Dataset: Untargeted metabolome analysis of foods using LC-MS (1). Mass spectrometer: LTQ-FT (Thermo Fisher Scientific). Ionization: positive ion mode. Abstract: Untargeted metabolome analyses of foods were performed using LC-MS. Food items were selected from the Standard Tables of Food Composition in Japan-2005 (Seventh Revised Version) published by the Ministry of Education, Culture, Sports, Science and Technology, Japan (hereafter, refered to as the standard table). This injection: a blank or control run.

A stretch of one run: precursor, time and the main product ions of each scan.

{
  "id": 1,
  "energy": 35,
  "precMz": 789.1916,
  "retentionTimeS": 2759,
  "ions": [[727.376, 82], [693.934, 100]]
}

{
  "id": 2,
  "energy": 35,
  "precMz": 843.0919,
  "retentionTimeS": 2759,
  "ions": [[771.032, 100]]
}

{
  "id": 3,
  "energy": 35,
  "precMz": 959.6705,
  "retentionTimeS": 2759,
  "ions": [[944.635, 100], [928.388, 83], [853.065, 35], [851.926, 40]]
}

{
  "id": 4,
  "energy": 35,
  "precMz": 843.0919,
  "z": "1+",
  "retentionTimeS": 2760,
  "ions": [[826.002, 100], [813.165, 25], [804.452, 55], [747.061, 88], [638.789, 17], [416.668, 59]]
}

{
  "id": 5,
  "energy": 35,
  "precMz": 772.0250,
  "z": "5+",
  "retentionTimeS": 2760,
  "ions": [[1999.390, 10], [1996.348, 23], [1994.488, 19], [1992.346, 17], [1989.334, 100], [1979.772, 11], [1964.247, 8], [1958.263, 10], [1956.633, 24], [1948.687, 94], [1947.018, 10], [1938.901, 9], [1889.529, 45], [1846.828, 19], [1843.604, 15], [1840.387, 20], [1781.429, 10], [1709.855, 10]]
}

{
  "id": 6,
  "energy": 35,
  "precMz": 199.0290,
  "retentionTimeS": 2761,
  "ions": [[182.217, 4], [181.045, 64], [162.874, 7], [157.971, 100], [136.137, 4], [126.111, 6], [124.988, 7], [124.120, 3], [121.113, 13], [111.057, 32], [107.141, 9], [96.982, 10], [95.027, 14], [93.049, 6], [82.906, 15], [81.025, 3], [79.090, 4], [72.050, 3]]
}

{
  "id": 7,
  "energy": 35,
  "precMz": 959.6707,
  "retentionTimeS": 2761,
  "ions": [[736.820, 100]]
}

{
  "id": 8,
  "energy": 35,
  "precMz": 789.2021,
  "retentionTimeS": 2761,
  "ions": [[772.802, 19], [752.897, 31], [688.838, 69], [663.590, 43], [625.791, 64], [598.703, 52], [517.198, 100], [239.104, 35]]
}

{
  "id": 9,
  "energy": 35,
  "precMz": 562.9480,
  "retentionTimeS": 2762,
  "ions": [[546.427, 18], [545.329, 100], [519.691, 18], [517.123, 31], [515.912, 34], [504.988, 44], [466.969, 37], [460.473, 60], [438.467, 15], [411.107, 13], [378.464, 28], [302.984, 21]]
}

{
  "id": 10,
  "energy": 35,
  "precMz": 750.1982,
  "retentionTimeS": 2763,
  "ions": [[740.643, 61], [732.406, 62], [712.488, 36], [706.270, 100], [704.036, 14], [649.052, 33], [364.819, 18]]
}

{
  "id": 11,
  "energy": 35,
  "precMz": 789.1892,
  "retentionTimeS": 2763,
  "ions": [[470.141, 100]]
}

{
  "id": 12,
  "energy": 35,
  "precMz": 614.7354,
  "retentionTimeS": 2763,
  "ions": [[606.406, 100], [597.546, 33], [596.933, 40], [596.330, 15], [581.108, 10], [579.840, 27], [556.017, 26], [439.339, 12]]
}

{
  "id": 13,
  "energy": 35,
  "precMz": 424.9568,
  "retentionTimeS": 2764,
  "ions": [[415.745, 100], [408.930, 6], [408.081, 30], [407.129, 87], [389.133, 35], [384.182, 11], [378.916, 6], [375.280, 6], [364.857, 7], [363.370, 9], [355.373, 10], [337.404, 6], [327.004, 17], [318.276, 15], [295.973, 7], [284.940, 11], [177.175, 13], [159.180, 8]]
}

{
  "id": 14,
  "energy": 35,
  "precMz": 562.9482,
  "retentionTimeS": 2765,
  "ions": [[553.782, 100], [545.487, 37], [544.315, 61], [532.239, 7], [527.461, 14], [522.197, 13], [489.700, 21], [486.999, 14], [473.325, 27], [466.287, 10], [465.176, 16], [464.003, 9], [462.685, 16], [459.421, 29], [415.402, 8], [283.317, 10]]
}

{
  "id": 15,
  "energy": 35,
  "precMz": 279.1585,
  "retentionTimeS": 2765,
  "ions": [[262.319, 3], [261.104, 18], [238.161, 7], [237.269, 4], [205.014, 100], [168.882, 7], [150.870, 5], [149.127, 3], [139.184, 16]]
}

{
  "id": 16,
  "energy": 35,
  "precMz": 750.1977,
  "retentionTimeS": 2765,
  "ions": [[747.846, 37], [732.884, 75], [722.689, 68], [714.122, 31], [705.773, 46], [702.639, 24], [688.736, 100], [676.802, 90], [675.700, 20], [652.194, 28], [558.104, 47], [555.289, 35], [475.197, 51], [313.075, 57]]
}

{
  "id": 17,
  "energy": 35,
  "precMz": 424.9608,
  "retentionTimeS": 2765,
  "ions": [[415.738, 43], [407.316, 100], [406.284, 17], [397.960, 17], [384.262, 39], [269.121, 18], [238.053, 18], [234.193, 13], [158.910, 10], [156.201, 27]]
}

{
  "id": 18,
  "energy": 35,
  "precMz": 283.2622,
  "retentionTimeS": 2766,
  "ions": [[265.238, 100], [255.292, 3], [253.221, 3], [247.241, 19], [241.930, 12], [241.117, 10], [239.251, 4], [225.228, 3], [223.010, 6], [212.809, 2], [195.197, 3], [178.974, 2], [176.885, 9], [173.107, 4], [154.853, 2], [132.986, 10], [109.032, 4]]
}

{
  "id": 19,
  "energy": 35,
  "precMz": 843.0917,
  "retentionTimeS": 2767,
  "ions": [[818.494, 59], [804.221, 100], [446.894, 93]]
}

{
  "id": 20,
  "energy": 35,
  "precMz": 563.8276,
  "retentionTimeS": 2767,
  "ions": [[548.908, 98], [547.623, 44], [546.368, 19], [525.155, 99], [490.808, 69], [440.987, 77], [371.217, 100], [312.926, 46], [301.287, 37], [254.948, 43], [159.087, 19]]
}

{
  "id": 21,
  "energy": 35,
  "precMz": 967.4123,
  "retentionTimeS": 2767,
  "ions": [[962.961, 100], [948.531, 24], [936.950, 62], [912.770, 59], [742.669, 20]]
}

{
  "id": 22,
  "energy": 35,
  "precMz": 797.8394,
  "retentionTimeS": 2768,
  "ions": [[778.250, 49], [766.737, 100], [748.436, 59], [729.494, 40], [676.453, 5], [652.328, 6], [638.067, 11], [623.997, 9], [539.667, 8], [316.245, 8]]
}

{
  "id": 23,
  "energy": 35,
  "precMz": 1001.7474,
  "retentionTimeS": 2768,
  "ions": [[970.268, 87], [962.233, 62], [957.077, 100], [765.843, 26], [669.022, 74]]
}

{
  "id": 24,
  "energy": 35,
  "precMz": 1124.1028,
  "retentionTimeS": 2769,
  "ions": [[992.606, 100], [991.311, 23], [766.715, 61]]
}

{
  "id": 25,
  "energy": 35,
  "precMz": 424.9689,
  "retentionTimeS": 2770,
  "ions": [[415.829, 42], [407.202, 100], [390.139, 24], [388.769, 7], [379.181, 5], [375.242, 20], [367.279, 13], [357.169, 11], [351.067, 28], [331.178, 24], [315.321, 12], [307.090, 15], [299.304, 13], [277.182, 13], [274.822, 14], [163.010, 15], [123.119, 14]]
}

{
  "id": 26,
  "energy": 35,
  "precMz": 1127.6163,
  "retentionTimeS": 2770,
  "ions": [[1109.756, 59], [1108.590, 93], [1097.068, 100], [1092.586, 62], [1080.858, 36], [1026.601, 30]]
}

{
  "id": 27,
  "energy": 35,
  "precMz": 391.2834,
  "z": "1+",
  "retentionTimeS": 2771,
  "ions": [[374.874, 24], [357.027, 15], [345.703, 9], [343.067, 12], [329.243, 12], [325.129, 15], [318.158, 17], [288.154, 16], [279.974, 78], [279.060, 59], [261.734, 19], [260.790, 28], [255.126, 7], [167.828, 11], [166.876, 31], [149.977, 79], [149.025, 100], [122.938, 7]]
}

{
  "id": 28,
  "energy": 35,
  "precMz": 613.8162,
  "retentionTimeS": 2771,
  "ions": [[595.914, 9], [591.574, 27], [578.406, 13], [564.992, 100], [366.901, 24]]
}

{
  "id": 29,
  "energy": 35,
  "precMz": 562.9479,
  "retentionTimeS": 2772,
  "ions": [[543.761, 22], [419.908, 48], [377.489, 100]]
}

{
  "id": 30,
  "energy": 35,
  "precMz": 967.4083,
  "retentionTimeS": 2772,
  "ions": [[949.319, 100], [907.674, 36], [705.211, 77]]
}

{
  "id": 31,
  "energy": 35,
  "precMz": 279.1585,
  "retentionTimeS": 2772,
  "ions": [[277.252, 7], [261.973, 8], [261.280, 100], [250.897, 25], [243.124, 15], [230.002, 11], [222.893, 10], [211.129, 14], [187.159, 6], [166.835, 31], [149.043, 52], [138.095, 15], [136.113, 4]]
}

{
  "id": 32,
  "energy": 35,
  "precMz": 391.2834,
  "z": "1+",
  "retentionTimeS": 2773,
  "ions": [[343.184, 60], [340.988, 48], [325.229, 36], [280.121, 100], [279.258, 69], [245.237, 27], [232.195, 14], [183.034, 7], [167.073, 18], [162.982, 10], [152.904, 35], [150.107, 48], [148.868, 88], [142.963, 13], [132.945, 9]]
}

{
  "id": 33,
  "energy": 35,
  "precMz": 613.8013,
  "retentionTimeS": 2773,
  "ions": [[596.221, 100], [595.312, 86], [577.509, 29], [566.750, 47], [543.176, 46], [511.543, 11], [499.542, 95], [492.726, 35], [485.442, 42], [415.689, 15], [345.399, 46], [309.075, 24], [294.360, 34]]
}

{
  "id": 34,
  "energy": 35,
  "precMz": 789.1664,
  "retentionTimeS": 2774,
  "ions": [[787.417, 48], [771.255, 38], [767.101, 26], [759.476, 100], [741.816, 57], [702.881, 41], [699.040, 13], [687.624, 39], [409.280, 14], [381.151, 30]]
}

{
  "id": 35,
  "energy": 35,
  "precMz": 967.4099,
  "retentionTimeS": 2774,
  "ions": [[938.438, 69], [853.488, 100]]
}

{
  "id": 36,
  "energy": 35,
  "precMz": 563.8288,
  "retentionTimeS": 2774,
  "ions": [[547.741, 100], [546.308, 14], [544.605, 15], [532.030, 5], [528.254, 4], [526.742, 7], [509.002, 16], [500.259, 21], [451.405, 10], [435.720, 4], [421.083, 6], [312.868, 24]]
}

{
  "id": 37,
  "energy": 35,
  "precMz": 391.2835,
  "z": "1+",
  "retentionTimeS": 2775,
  "ions": [[385.392, 7], [383.704, 5], [375.221, 33], [374.127, 25], [364.008, 10], [356.683, 17], [338.977, 6], [325.047, 19], [311.059, 5], [304.028, 7], [289.031, 11], [280.061, 72], [278.865, 43], [260.125, 11], [238.286, 5], [166.940, 23], [150.002, 53], [148.942, 100]]
}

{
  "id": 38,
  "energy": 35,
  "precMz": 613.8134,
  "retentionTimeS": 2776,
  "ions": [[605.218, 47], [596.153, 69], [577.218, 67], [572.857, 76], [521.363, 100]]
}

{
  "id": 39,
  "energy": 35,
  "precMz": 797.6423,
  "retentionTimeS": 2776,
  "ions": [[778.996, 100], [775.675, 19], [774.889, 10], [767.199, 69], [748.976, 31], [747.717, 4], [683.233, 33], [646.403, 12], [604.908, 7], [423.421, 7]]
}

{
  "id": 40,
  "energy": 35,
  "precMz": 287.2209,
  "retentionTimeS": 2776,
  "ions": [[269.411, 100], [258.273, 60], [225.635, 31], [199.244, 36]]
}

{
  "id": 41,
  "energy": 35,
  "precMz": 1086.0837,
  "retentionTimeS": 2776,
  "ions": [[530.356, 100]]
}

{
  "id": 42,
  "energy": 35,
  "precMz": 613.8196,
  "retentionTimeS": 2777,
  "ions": [[597.460, 26], [595.492, 100], [587.964, 43], [586.550, 59], [573.007, 52], [568.059, 22], [541.893, 50], [516.756, 56], [399.248, 58], [223.203, 22]]
}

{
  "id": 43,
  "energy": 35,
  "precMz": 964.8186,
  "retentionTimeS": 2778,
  "ions": [[947.236, 100]]
}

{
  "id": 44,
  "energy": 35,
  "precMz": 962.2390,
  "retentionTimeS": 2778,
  "ions": [[945.792, 69], [943.886, 100], [366.312, 60], [315.109, 20]]
}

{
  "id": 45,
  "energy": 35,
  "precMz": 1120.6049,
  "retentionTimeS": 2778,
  "ions": [[1084.373, 20], [1007.657, 43], [983.976, 21], [980.706, 51], [778.174, 85], [758.238, 100]]
}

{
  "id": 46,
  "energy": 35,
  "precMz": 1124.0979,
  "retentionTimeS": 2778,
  "ions": [[1121.654, 32], [1101.616, 100], [984.590, 25], [543.295, 16], [470.779, 8]]
}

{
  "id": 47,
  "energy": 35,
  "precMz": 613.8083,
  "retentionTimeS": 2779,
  "ions": [[595.482, 11], [591.093, 24], [578.201, 7], [576.195, 16], [569.734, 22], [549.473, 100], [525.517, 11], [516.883, 29], [507.139, 16], [494.215, 18], [427.030, 26], [414.961, 21], [413.229, 11], [407.350, 40], [297.141, 38], [288.917, 21]]
}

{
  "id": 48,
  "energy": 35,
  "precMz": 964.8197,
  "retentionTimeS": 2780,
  "ions": [[945.702, 100], [944.356, 46], [922.399, 18], [908.061, 25], [867.545, 30], [863.534, 20], [820.222, 4], [645.564, 16], [383.465, 9]]
}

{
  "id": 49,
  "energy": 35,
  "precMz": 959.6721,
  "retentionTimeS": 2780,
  "ions": [[932.497, 57], [908.603, 29], [896.621, 64], [893.798, 33], [855.331, 100], [854.321, 87], [825.638, 20], [810.597, 43], [787.006, 56], [638.192, 30]]
}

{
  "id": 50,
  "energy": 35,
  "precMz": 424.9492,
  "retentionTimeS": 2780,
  "ions": [[410.374, 7], [407.271, 100], [406.457, 13], [383.965, 16], [382.377, 14], [379.313, 27], [377.429, 7], [365.197, 34], [356.339, 7], [337.141, 8], [301.707, 13], [261.171, 12], [235.035, 6], [210.933, 10], [181.180, 18], [171.163, 17], [148.973, 11], [121.923, 7]]
}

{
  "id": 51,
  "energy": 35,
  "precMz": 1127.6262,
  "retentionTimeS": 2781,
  "ions": [[1072.029, 25], [991.382, 60], [775.949, 100], [692.598, 19]]
}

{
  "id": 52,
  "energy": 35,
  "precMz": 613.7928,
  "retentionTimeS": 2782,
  "ions": [[596.159, 100], [595.177, 27], [584.042, 56], [569.130, 19], [568.146, 14], [560.126, 10], [457.191, 27], [433.755, 36], [403.039, 33], [397.312, 28], [273.017, 13]]
}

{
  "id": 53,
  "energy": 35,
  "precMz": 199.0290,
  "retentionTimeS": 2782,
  "ions": [[181.025, 30], [180.057, 4], [173.101, 4], [163.179, 11], [157.975, 100], [134.933, 4], [124.988, 4], [123.124, 7], [120.944, 7], [115.080, 6], [114.022, 11], [112.899, 7], [107.032, 3], [96.974, 12], [93.075, 11], [83.002, 13], [80.968, 6]]
}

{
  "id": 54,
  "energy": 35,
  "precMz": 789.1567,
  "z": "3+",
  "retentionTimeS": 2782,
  "ions": [[1996.288, 7], [1992.519, 16], [1975.062, 10], [1973.432, 7], [1967.793, 4], [1957.544, 6], [1955.262, 42], [1942.598, 8], [1941.960, 4], [1933.082, 5], [1923.003, 12], [1917.026, 100], [1913.916, 5], [1897.112, 69], [1893.620, 7], [1885.662, 5], [1825.562, 4], [1743.624, 19]]
}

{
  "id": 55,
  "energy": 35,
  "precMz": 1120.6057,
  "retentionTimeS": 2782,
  "ions": [[1065.289, 100], [1064.147, 50], [1037.858, 17], [878.055, 22], [689.320, 12]]
}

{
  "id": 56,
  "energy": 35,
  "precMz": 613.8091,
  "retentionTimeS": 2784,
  "ions": [[604.564, 4], [596.234, 20], [595.395, 58], [581.046, 23], [580.393, 100], [578.140, 11], [570.118, 5], [568.990, 15], [473.418, 12], [455.315, 30], [399.239, 15], [359.923, 18], [356.376, 20], [308.965, 7], [268.986, 4]]
}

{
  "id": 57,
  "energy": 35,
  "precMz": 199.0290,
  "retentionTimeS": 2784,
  "ions": [[181.066, 37], [180.206, 8], [178.090, 4], [170.976, 4], [158.007, 100], [156.828, 3], [125.111, 4], [122.054, 5], [121.065, 9], [114.028, 4], [111.014, 5], [107.075, 4], [97.087, 13], [95.107, 8], [82.971, 16], [80.982, 6], [78.919, 6], [66.941, 3]]
}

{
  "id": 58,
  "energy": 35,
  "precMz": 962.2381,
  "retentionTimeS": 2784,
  "ions": [[819.703, 100], [802.630, 59], [719.364, 41]]
}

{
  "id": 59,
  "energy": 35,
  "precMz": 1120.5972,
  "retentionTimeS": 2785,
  "ions": [[943.115, 78], [769.150, 66], [635.163, 24], [343.405, 100]]
}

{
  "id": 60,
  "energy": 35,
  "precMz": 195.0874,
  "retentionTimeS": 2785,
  "ions": [[177.106, 13], [174.102, 3], [151.055, 6], [137.947, 100], [132.991, 10], [88.982, 9]]
}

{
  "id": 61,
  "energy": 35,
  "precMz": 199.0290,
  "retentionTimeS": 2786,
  "ions": [[180.989, 14], [178.955, 3], [162.824, 3], [157.962, 100], [156.199, 3], [140.984, 12], [128.826, 3], [123.032, 3], [121.011, 10], [114.870, 9], [113.963, 5], [110.970, 12], [107.069, 5], [97.006, 31], [95.089, 6], [83.885, 4], [83.004, 4], [69.031, 7]]
}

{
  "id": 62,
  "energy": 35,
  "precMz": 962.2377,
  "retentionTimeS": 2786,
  "ions": [[953.944, 100], [930.202, 59], [927.386, 85], [882.497, 33], [836.858, 21], [477.300, 24]]
}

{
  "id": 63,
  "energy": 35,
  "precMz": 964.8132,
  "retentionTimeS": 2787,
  "ions": [[927.831, 18], [863.682, 26], [548.316, 100], [542.300, 26]]
}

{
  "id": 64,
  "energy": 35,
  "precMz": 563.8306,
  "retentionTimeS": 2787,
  "ions": [[553.758, 19], [550.837, 79], [547.328, 26], [545.895, 71], [545.018, 63], [527.350, 24], [518.222, 59], [503.501, 18], [486.909, 14], [482.478, 47], [409.451, 28], [312.990, 100], [254.747, 8]]
}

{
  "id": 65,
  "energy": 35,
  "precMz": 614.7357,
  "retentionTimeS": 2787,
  "ions": [[606.654, 28], [597.520, 35], [596.502, 100], [578.102, 49], [573.128, 8], [568.675, 21], [506.925, 10], [400.430, 32], [365.056, 22], [344.106, 19]]
}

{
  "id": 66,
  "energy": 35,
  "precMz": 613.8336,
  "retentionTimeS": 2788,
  "ions": [[605.353, 84], [578.322, 71], [572.889, 42], [567.300, 68], [549.327, 100], [455.249, 75], [284.002, 59]]
}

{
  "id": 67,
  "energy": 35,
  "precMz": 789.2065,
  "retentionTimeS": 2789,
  "ions": [[785.696, 48], [784.248, 57], [771.637, 100], [770.924, 41], [753.032, 11], [732.921, 36], [664.898, 50]]
}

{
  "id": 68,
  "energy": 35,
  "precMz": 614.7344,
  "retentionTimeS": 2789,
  "ions": [[313.847, 40], [279.091, 48], [170.089, 100]]
}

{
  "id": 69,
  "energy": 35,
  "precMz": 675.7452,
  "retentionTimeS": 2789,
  "ions": [[656.581, 23], [648.411, 33], [643.499, 31], [642.582, 42], [640.302, 23], [614.898, 13], [545.109, 10], [538.463, 37], [509.985, 10], [460.880, 9], [444.171, 38], [413.071, 100]]
}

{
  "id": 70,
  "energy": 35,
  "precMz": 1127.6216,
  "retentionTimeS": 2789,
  "ions": [[1113.100, 76], [725.959, 100]]
}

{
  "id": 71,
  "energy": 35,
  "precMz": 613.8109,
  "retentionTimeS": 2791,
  "ions": [[604.547, 31], [596.239, 100], [595.128, 55], [571.131, 9], [567.475, 19], [565.121, 17], [553.304, 28], [522.929, 15], [521.839, 33], [457.410, 29], [455.490, 33], [454.862, 21], [435.031, 20], [429.527, 5], [415.157, 43], [307.160, 43]]
}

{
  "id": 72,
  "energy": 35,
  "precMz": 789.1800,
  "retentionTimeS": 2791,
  "ions": [[770.899, 100], [729.357, 38], [727.274, 91], [642.159, 57], [471.122, 54]]
}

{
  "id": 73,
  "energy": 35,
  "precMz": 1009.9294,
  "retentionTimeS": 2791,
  "ions": [[991.385, 20], [952.948, 100], [877.953, 31]]
}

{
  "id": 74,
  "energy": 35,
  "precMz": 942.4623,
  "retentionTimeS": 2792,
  "ions": [[881.361, 100]]
}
